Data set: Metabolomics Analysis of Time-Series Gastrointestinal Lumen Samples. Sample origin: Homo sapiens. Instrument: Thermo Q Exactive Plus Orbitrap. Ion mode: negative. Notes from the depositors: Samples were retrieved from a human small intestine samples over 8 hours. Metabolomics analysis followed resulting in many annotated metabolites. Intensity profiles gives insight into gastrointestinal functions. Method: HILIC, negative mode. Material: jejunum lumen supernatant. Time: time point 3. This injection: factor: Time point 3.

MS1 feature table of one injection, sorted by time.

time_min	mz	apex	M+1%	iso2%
6.93	117.999	8.4e4	-	-
6.93	215.867	8.4e4	-	-
6.93	172.829	7.6e4	-	-
6.93	211.873	7.5e4	-	-
6.94	193.814	4.3e5	-	-
6.94	177.912	2.7e5	-	-
6.94	170.832	1.2e5	-	-
6.94	152.882	1.1e5	-	-
6.94	222.901	7.8e4	16	33
6.95	261.891	2.5e5	-	-
6.95	123.900	9.2e4	-	-
6.96	94.923	5.6e5	-	-
6.96	263.888	1.9e5	-	-
6.96	299.865	1.6e5	-	-
6.96	530.278	9.9e4	25	-
6.97	261.040	3.8e5	11	35
6.97	239.058	1.7e5	12	32
6.97	342.166	1.2e5	-	-
6.97	390.015	9.2e4	24	-
6.97	407.171	8.2e4	-	-
6.97	415.255	7.9e4	19	-
6.97	451.231	7.8e4	24	40
6.98	211.132	5.2e5	13	-
6.98	182.030	4.3e5	5	-
6.98	286.114	1.9e5	22	-
6.98	210.125	1.4e5	-	-
6.98	173.003	1.4e5	-	-
6.98	271.069	1.3e5	17	-
6.98	525.269	1.2e5	27	-
6.98	439.159	1.0e5	25	-
6.98	269.090	8.6e4	-	-
6.98	514.283	8.3e4	23	-
6.98	261.123	8.3e4	17	-
6.98	309.085	7.8e4	-	-
6.99	100.932	3.8e5	-	-
6.99	229.936	1.2e5	-	-
6.99	191.055	8.9e4	-	-
6.99	165.018	8.4e4	-	-
6.99	336.168	8.2e4	20	47
6.99	116.927	4.4e5	-	-
6.99	132.866	3.8e5	-	-
6.99	421.221	2.8e5	23	36
6.99	112.984	2.5e5	-	-
6.99	385.244	2.0e5	-	-
6.99	82.953	1.9e5	-	-
6.99	61.987	1.9e5	-	-
6.99	351.004	9.7e4	18	-
6.99	453.193	9.1e4	20	27
7.00	314.207	1.2e5	-	-
7.00	191.018	8.7e4	-	-
7.01	393.190	5.1e5	18	36
7.01	232.931	2.2e5	-	-
7.01	350.184	1.2e5	21	-
7.01	289.943	1.0e5	-	-
7.01	520.276	9.4e4	23	-
7.01	94.979	8.0e4	-	-
7.01	172.120	6.1e5	7	-
7.01	344.218	3.9e5	19	-
7.01	332.164	2.1e5	14	-
7.01	368.140	1.9e5	14	34
7.01	108.900	1.1e5	-	-
7.01	102.955	1.0e5	-	-
7.01	278.054	8.4e4	-	-
7.02	208.933	3.1e5	-	-
7.02	383.229	2.6e5	19	-
7.02	75.007	1.3e5	-	-
7.02	210.930	1.3e5	-	-
7.02	161.044	1.2e5	-	-
7.02	110.897	9.4e4	-	-
7.02	87.007	9.3e4	-	-
7.02	112.984	3.7e5	2	-
7.02	172.956	2.0e5	-	-
7.02	300.192	9.4e4	14	-
7.02	116.024	9.0e4	-	-
7.03	248.032	2.7e5	10	7
7.03	118.929	2.1e5	-	-
7.03	165.021	9.0e4	-	-
7.07	129.961	1.4e5	-	-
7.08	380.842	4.4e5	-	-
7.08	464.803	2.5e5	-	-
7.08	548.765	2.1e5	-	-
7.08	212.920	1.7e5	-	-
7.08	382.840	1.3e5	-	-
7.08	298.879	1.3e5	-	-
7.08	632.726	1.2e5	10	53
7.08	550.763	9.4e4	-	-
7.09	296.881	6.2e5	5	-
7.09	466.801	9.6e4	-	-
7.11	116.024	1.0e5	-	-
7.12	247.111	4.4e5	10	5
7.12	100.932	1.1e5	-	-
7.12	140.148	9.5e4	-	-
7.12	214.047	5.6e5	8	7
7.12	299.137	1.7e5	12	10
7.13	293.150	1.4e5	16	-
7.13	198.073	1.2e5	6	-
7.13	224.110	1.1e5	10	8
7.13	357.213	2.2e5	18	3
7.13	75.007	1.5e5	-	-
7.14	151.060	5.8e5	5	-
